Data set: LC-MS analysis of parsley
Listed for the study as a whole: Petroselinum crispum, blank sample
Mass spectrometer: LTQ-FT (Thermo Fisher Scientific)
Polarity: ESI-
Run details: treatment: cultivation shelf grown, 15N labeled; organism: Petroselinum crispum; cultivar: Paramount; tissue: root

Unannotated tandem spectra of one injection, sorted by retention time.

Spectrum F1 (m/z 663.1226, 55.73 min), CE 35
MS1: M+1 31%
LARGE (15-100%): m/z 577.218; 619.199
SMALL (0-15%): m/z 415.237; 645.380

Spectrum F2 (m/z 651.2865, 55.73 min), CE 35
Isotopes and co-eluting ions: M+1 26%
LARGE (15-100%): m/z 257.082; 275.096; 375.346; 607.353
SMALL (0-15%): m/z 199.031; 212.146; 213.050; 309.213; 363.129; 475.441; 477.493; 489.208; 521.562; 522.284; 535.275; 537.850; 563.047; 571.388; 575.732; 589.498; 605.049; 606.614; 631.943; 633.258

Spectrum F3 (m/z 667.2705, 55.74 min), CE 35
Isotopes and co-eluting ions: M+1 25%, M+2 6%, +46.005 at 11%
LARGE (15-100%): m/z 391.274
SMALL (0-15%): m/z 392.372; 537.372; 649.361

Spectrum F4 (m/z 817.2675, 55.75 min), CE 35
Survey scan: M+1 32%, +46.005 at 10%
LARGE (15-100%): m/z 509.359; 798.401; 799.317
SMALL (0-15%): m/z 257.180; 309.159; 327.362; 378.113; 379.327; 387.217; 421.209; 447.128; 456.742; 457.486; 473.373; 474.562; 489.278; 491.218; 508.493; 541.174; 542.208; 543.334; 587.332; 599.152; 601.382; 607.222; 687.249; 729.544; 743.389; 747.223; 755.624; 765.435; 771.921; 773.314; 780.705; 781.534; 783.195

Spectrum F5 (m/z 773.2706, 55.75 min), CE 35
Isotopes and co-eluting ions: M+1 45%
LARGE (15-100%): m/z 309.064; 431.310; 681.183; 711.419; 723.202; 741.224; 755.169
SMALL (0-15%): m/z 257.033; 275.195; 291.173; 351.343; 361.234; 388.211; 437.070; 463.283; 471.461; 497.198; 515.190; 545.456; 565.451; 596.855; 597.464; 635.489; 649.566; 653.607; 655.262; 678.711; 693.405; 697.231; 705.320; 713.446; 725.424; 727.031; 728.948; 737.419; 743.128

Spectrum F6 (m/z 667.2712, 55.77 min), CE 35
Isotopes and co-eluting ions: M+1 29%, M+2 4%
LARGE (15-100%): m/z 391.235
SMALL (0-15%): m/z 392.283; 537.321; 649.286

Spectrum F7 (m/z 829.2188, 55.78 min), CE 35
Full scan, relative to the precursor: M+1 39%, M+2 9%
LARGE (15-100%): m/z 785.347
SMALL (0-15%): m/z 282.054; 387.175; 395.261; 425.315; 498.348; 507.489; 545.348; 587.612; 590.122; 608.672; 652.538; 653.607; 697.386; 740.649; 767.203; 768.469; 784.184; 797.089; 810.500; 811.654

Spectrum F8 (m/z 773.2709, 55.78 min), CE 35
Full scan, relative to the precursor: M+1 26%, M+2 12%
LARGE (15-100%): m/z 309.095; 681.355; 723.296; 741.214
SMALL (0-15%): m/z 274.977; 308.058; 431.198; 435.417; 481.119; 497.351; 553.149; 562.381; 564.502; 566.965; 567.596; 572.721; 575.321; 583.135; 587.390; 597.375; 607.521; 625.422; 635.201; 647.224; 655.123; 669.819; 673.288; 679.345; 697.253; 705.352; 711.314; 727.362; 728.998; 737.283; 741.978; 755.018

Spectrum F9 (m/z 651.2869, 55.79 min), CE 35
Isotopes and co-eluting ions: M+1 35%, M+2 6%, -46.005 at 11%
LARGE (15-100%): m/z 257.026; 275.153; 375.256; 607.356
SMALL (0-15%): m/z 213.076; 257.765; 273.969; 347.283; 413.292; 423.275; 443.351; 474.275; 489.338; 504.890; 564.579; 565.444; 571.549; 583.553; 586.652; 589.361; 591.514; 605.516; 606.251; 609.155; 622.874; 632.711; 633.484; 634.704; 635.962

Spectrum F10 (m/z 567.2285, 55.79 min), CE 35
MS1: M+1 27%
LARGE (15-100%): m/z 257.306; 291.045; 309.142; 379.098; 471.474; 480.193; 489.406; 505.093; 521.267; 523.282; 549.119
SMALL (0-15%): m/z 213.187; 227.007; 231.221; 256.299; 273.036; 325.200; 355.152; 371.096; 387.135; 399.123; 419.355; 428.318; 437.409; 453.355; 467.922; 469.798; 475.135; 493.104; 506.410; 509.224; 522.094; 531.471; 533.127; 537.272; 546.945

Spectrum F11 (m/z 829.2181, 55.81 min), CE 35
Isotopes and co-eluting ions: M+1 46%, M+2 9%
LARGE (15-100%): m/z 785.189
SMALL (0-15%): m/z 338.907; 366.243; 399.083; 421.112; 431.156; 544.250; 546.301; 563.387; 577.305; 652.519; 741.014; 747.013; 766.196; 767.929; 809.498; 810.463; 811.558; 813.617

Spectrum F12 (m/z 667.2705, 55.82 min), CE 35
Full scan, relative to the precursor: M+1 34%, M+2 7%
LARGE (15-100%): m/z 391.260
SMALL (0-15%): m/z 392.303; 537.373; 649.332

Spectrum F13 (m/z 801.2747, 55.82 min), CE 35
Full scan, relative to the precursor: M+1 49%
LARGE (15-100%): m/z 509.302; 671.339; 782.329; 783.302
SMALL (0-15%): m/z 257.085; 291.170; 309.216; 327.185; 345.176; 378.702; 379.317; 387.285; 394.771; 395.396; 413.317; 438.231; 439.282; 445.189; 456.303; 457.260; 475.147; 491.213; 508.575; 543.239; 601.415; 625.446; 670.218; 673.061; 679.306; 723.381; 739.411; 749.438; 756.586; 757.359; 765.449; 767.426

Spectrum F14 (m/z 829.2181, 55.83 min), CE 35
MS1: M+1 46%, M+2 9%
LARGE (15-100%): m/z 785.267; 786.341
SMALL (0-15%): m/z 309.269; 373.326; 431.994; 444.287; 508.366; 511.222; 522.478; 563.130; 618.935; 653.660; 682.091; 699.602; 700.575; 739.536; 743.456; 744.827; 768.713; 769.700; 781.964; 793.362; 797.907; 811.183; 811.863; 812.469

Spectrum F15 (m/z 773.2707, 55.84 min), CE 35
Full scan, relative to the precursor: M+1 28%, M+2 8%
LARGE (15-100%): m/z 309.076; 723.221; 741.125
SMALL (0-15%): m/z 267.269; 275.079; 308.320; 355.343; 377.186; 424.924; 431.199; 445.344; 451.295; 497.141; 545.440; 553.382; 583.216; 587.368; 597.336; 620.839; 635.214; 637.088; 651.550; 653.020; 655.155; 671.727; 673.024; 679.399; 681.115; 697.227; 705.318; 711.366; 727.004; 729.603; 737.167; 754.629; 755.420

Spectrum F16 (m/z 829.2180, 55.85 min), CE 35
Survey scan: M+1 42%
LARGE (15-100%): m/z 785.278
SMALL (0-15%): m/z 511.395; 589.589; 740.564; 741.350; 754.383; 810.297; 811.160; 811.823; 813.438

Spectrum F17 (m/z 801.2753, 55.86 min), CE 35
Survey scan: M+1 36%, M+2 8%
LARGE (15-100%): m/z 509.224; 671.119; 782.253; 783.380
SMALL (0-15%): m/z 257.157; 291.022; 309.120; 327.085; 345.379; 379.259; 386.966; 395.002; 413.224; 421.147; 439.128; 447.210; 457.210; 473.056; 475.298; 490.352; 491.358; 508.485; 525.194; 543.223; 583.207; 601.239; 653.425; 679.466; 723.463; 739.317; 748.741; 749.530; 756.614; 757.434; 765.434; 767.329

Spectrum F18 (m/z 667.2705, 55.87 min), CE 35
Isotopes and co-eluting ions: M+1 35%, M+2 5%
LARGE (15-100%): m/z 391.260; 392.283
SMALL (0-15%): m/z 393.420; 537.827; 538.480; 624.200; 649.345; 650.249

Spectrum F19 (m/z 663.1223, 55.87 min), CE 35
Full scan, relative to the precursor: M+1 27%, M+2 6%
LARGE (15-100%): m/z 577.239; 578.234; 619.218; 620.232
SMALL (0-15%): m/z 415.218; 416.187; 459.058; 516.973; 540.294; 645.376; 646.441

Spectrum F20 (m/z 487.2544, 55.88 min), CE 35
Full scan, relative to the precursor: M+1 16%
LARGE (15-100%): m/z 243.086; 325.264; 357.386; 388.827; 411.036; 425.403; 441.316; 448.746; 451.172; 459.467; 461.724; 469.268; 472.217
SMALL (0-15%): m/z 209.990; 228.181; 235.145; 237.220; 251.242; 253.200; 262.990; 267.862; 293.080; 308.793; 344.319; 350.925; 359.376; 384.659; 387.168; 390.763; 407.399; 430.976; 433.481; 442.198; 443.159; 446.283; 457.243

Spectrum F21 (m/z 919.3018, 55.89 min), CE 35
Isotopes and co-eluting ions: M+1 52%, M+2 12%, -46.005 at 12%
LARGE (15-100%): m/z 325.239; 451.305; 563.511; 695.256; 753.389; 801.326; 833.059; 861.837; 870.349; 875.391; 883.147; 889.273; 900.651; 901.320
SMALL (0-15%): m/z 275.109; 439.178; 513.598; 526.209; 536.387; 547.395; 561.207; 576.059; 593.294; 599.337; 625.358; 665.193; 715.409; 722.896; 741.340; 743.199; 745.132; 783.864; 788.302; 800.472; 809.438; 857.523

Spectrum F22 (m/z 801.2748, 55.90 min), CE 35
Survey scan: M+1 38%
LARGE (15-100%): m/z 509.291; 671.343; 782.460; 783.416
SMALL (0-15%): m/z 257.165; 291.163; 309.093; 327.160; 378.195; 379.222; 387.289; 395.307; 413.325; 431.334; 438.990; 456.157; 457.143; 475.225; 490.560; 491.236; 508.199; 525.288; 542.276; 543.315; 601.239; 653.145; 670.197; 723.550; 731.185; 739.295; 749.382; 756.632; 757.379; 765.306; 766.341; 767.436

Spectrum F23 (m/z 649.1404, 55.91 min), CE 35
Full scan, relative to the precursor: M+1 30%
LARGE (15-100%): m/z 605.241; 631.125
SMALL (0-15%): m/z 241.960; 275.091; 283.075; 321.202; 323.353; 359.231; 361.447; 399.218; 417.221; 424.705; 441.181; 442.241; 453.552; 463.068; 484.057; 487.334; 490.253; 504.148; 525.278; 547.348; 553.150; 562.320; 563.460; 566.676; 569.160; 589.461; 591.413; 602.881; 603.981; 607.246; 613.294; 620.956; 622.740; 639.508

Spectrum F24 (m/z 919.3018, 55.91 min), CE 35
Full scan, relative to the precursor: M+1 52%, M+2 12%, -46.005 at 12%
LARGE (15-100%): m/z 339.152; 341.110; 399.373; 433.387; 519.094; 546.524; 564.283; 574.946; 586.480; 588.377; 702.267; 722.336; 743.540; 744.235; 771.364; 798.022; 822.196; 828.043; 832.519; 834.441; 855.392; 858.444; 860.117; 871.549; 876.017; 883.750; 893.564; 895.236; 901.490; 902.418
SMALL (0-15%): m/z 342.050; 593.466; 612.513; 723.379; 760.514; 890.703

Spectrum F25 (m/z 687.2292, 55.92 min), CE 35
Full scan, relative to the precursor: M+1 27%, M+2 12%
LARGE (15-100%): m/z 256.915; 275.153; 291.191; 307.076; 411.243; 521.313; 557.283; 565.203; 643.062; 669.249
SMALL (0-15%): m/z 265.131; 273.989; 309.320; 311.029; 322.938; 405.289; 477.481; 487.417; 494.695; 506.452; 509.097; 520.302; 523.764; 524.557; 525.525; 547.107; 581.174; 598.674; 599.451; 601.318; 624.974; 626.863; 641.144; 643.771; 651.363; 655.732

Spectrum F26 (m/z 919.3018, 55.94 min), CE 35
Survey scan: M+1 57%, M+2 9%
LARGE (15-100%): m/z 491.405; 505.298; 508.166; 533.622; 552.238; 563.565; 633.475; 722.435; 726.683; 736.628; 743.340; 819.476; 855.169; 875.234; 882.776; 901.460
SMALL (0-15%): m/z 269.015; 292.181; 407.352; 547.278; 565.482; 607.292; 625.276; 721.028; 723.573; 758.268; 765.683; 772.972; 789.607; 831.659; 833.442; 843.084; 856.830; 861.157; 884.013; 900.320

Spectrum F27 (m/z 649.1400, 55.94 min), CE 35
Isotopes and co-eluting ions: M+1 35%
LARGE (15-100%): m/z 604.675; 605.323
SMALL (0-15%): m/z 203.079; 269.162; 275.054; 309.204; 331.158; 347.407; 435.007; 441.265; 455.448; 470.474; 471.093; 480.261; 486.424; 487.314; 495.825; 501.384; 508.863; 511.268; 513.327; 514.586; 525.250; 531.629; 546.618; 553.739; 555.341; 573.622; 589.403; 591.150; 602.458; 603.153; 613.309; 630.737; 631.473; 633.074

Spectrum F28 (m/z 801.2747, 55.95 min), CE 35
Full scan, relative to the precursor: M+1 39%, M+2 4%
LARGE (15-100%): m/z 509.171; 671.276; 783.345; 784.395
SMALL (0-15%): m/z 256.954; 291.056; 309.189; 327.203; 345.235; 379.249; 387.258; 413.323; 431.278; 439.209; 447.311; 457.277; 475.260; 490.702; 491.347; 492.289; 510.238; 525.251; 543.203; 583.252; 601.395; 631.549; 653.175; 672.364; 739.387; 749.489; 750.426; 757.331; 758.634; 765.339; 767.399; 768.339

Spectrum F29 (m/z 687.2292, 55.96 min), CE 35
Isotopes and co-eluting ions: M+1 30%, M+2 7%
LARGE (15-100%): m/z 257.037; 275.209; 411.241; 521.245; 557.372; 565.194; 643.306; 669.268
SMALL (0-15%): m/z 211.960; 213.107; 274.322; 291.094; 307.057; 308.149; 309.089; 310.960; 487.142; 506.264; 507.372; 520.057; 522.360; 523.460; 524.517; 539.309; 556.662; 581.313; 591.231; 598.602; 599.410; 601.561; 625.204; 627.395; 640.142; 642.028; 666.495; 668.316

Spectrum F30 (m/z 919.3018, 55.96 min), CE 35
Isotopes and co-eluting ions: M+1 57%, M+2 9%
LARGE (15-100%): m/z 309.263; 330.042; 776.478; 801.375; 833.520; 857.358; 860.229; 862.116; 875.252; 876.183; 883.570; 888.420; 901.994; 902.782
SMALL (0-15%): m/z 360.300; 387.037; 487.167; 562.156; 608.187; 661.456; 671.740; 684.361; 743.429; 744.359; 752.522; 772.449; 774.490; 783.811; 785.163; 786.602; 802.271; 824.526; 828.448; 831.591; 871.971; 890.648

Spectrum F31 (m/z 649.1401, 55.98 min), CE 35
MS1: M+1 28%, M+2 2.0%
LARGE (15-100%): m/z 605.238
SMALL (0-15%): m/z 263.216; 275.039; 297.319; 305.099; 309.273; 373.285; 389.046; 417.304; 442.380; 457.771; 473.275; 481.331; 487.346; 497.557; 517.338; 520.135; 529.002; 543.397; 560.733; 563.217; 580.874; 583.513; 602.887; 603.610; 607.145; 631.738; 639.558

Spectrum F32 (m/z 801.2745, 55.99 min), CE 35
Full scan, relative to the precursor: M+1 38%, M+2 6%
LARGE (15-100%): m/z 509.282; 671.339; 783.310; 784.290
SMALL (0-15%): m/z 257.105; 291.194; 309.173; 326.965; 345.181; 379.318; 380.234; 413.198; 439.146; 457.339; 458.324; 475.247; 490.688; 491.374; 508.621; 510.275; 525.290; 543.273; 583.149; 601.283; 602.270; 672.327; 739.397; 740.403; 749.498; 750.432; 757.375; 758.427; 765.328; 766.499; 767.389; 768.404

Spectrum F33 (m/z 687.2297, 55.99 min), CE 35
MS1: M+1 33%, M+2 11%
LARGE (15-100%): m/z 257.108; 275.167; 307.128; 411.297; 521.235; 524.522; 557.307; 668.352; 669.289
SMALL (0-15%): m/z 256.237; 265.189; 289.093; 309.214; 459.376; 487.458; 503.325; 504.077; 505.266; 507.470; 523.311; 525.827; 545.322; 556.191; 565.278; 565.919; 567.474; 581.198; 588.424; 599.370; 601.431; 605.310; 625.536; 641.049; 642.608; 643.436; 666.584

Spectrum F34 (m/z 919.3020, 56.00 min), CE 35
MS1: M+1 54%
LARGE (15-100%): m/z 417.422; 475.342; 551.195; 584.504; 705.674; 723.665; 743.453; 762.925; 788.057; 797.335; 812.985; 838.933; 843.316; 855.473; 857.272; 859.296; 875.237; 883.139; 901.774; 904.093
SMALL (0-15%): m/z 321.274; 345.204; 401.378; 413.390; 607.234; 642.124; 677.091; 697.981; 711.312; 725.249; 745.249; 760.448; 832.907; 841.589; 857.915; 865.282

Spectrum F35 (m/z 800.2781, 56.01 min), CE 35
LARGE (15-100%): m/z 508.199; 755.479; 756.536; 781.466; 782.359
SMALL (0-15%): m/z 256.153; 257.100; 290.192; 291.160; 308.084; 325.668; 378.141; 379.155; 394.213; 430.405; 455.325; 456.273; 472.297; 474.295; 489.336; 490.221; 491.282; 507.269; 542.195; 600.323; 618.980; 651.524; 669.421; 670.415; 671.385; 725.352; 738.556; 748.395; 763.386; 764.250; 766.390

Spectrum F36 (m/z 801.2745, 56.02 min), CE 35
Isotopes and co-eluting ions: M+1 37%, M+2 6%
LARGE (15-100%): m/z 509.301; 671.292; 783.288; 784.379
SMALL (0-15%): m/z 257.162; 291.162; 309.054; 327.110; 345.166; 379.169; 387.330; 413.211; 439.141; 447.280; 457.247; 475.226; 491.208; 492.137; 508.243; 510.259; 525.336; 541.006; 543.330; 583.278; 601.283; 672.438; 739.288; 740.431; 749.407; 750.444; 757.351; 758.440; 765.252; 766.438; 767.332; 768.431

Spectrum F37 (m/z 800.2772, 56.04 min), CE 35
LARGE (15-100%): m/z 508.341; 670.324; 756.302; 781.408; 782.350
SMALL (0-15%): m/z 256.208; 289.938; 326.095; 378.120; 379.195; 386.093; 399.182; 412.315; 438.221; 456.329; 474.174; 489.669; 490.329; 491.264; 507.543; 509.165; 524.226; 542.237; 600.248; 669.657; 671.190; 719.998; 725.342; 737.479; 738.469; 748.174; 755.387; 763.308; 764.443; 765.518; 766.375

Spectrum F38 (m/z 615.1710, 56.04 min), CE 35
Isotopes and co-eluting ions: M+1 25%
LARGE (15-100%): m/z 275.176; 349.084; 427.302; 469.282; 471.260; 509.170; 513.239; 597.336
SMALL (0-15%): m/z 187.054; 202.918; 227.140; 255.094; 257.051; 307.179; 309.067; 317.169; 322.395; 325.270; 339.211; 381.079; 389.309; 425.196; 433.214; 449.734; 451.148; 468.039; 474.127; 485.370; 529.390; 553.286; 565.407; 571.327; 572.276; 585.281; 595.539; 596.590

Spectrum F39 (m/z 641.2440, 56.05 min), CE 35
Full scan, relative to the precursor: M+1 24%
LARGE (15-100%): m/z 597.284
SMALL (0-15%): m/z 461.459; 493.431; 503.334; 545.411; 619.068; 623.279

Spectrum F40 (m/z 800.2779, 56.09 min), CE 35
LARGE (15-100%): m/z 508.323; 670.300; 781.431; 782.434
SMALL (0-15%): m/z 256.025; 257.208; 291.212; 326.198; 359.894; 363.273; 378.224; 412.251; 438.157; 456.240; 474.222; 489.156; 490.297; 491.316; 507.291; 524.318; 542.299; 583.209; 600.397; 601.273; 669.326; 671.514; 704.378; 725.302; 730.286; 738.385; 748.248; 755.315; 756.352; 763.510; 764.531; 766.502
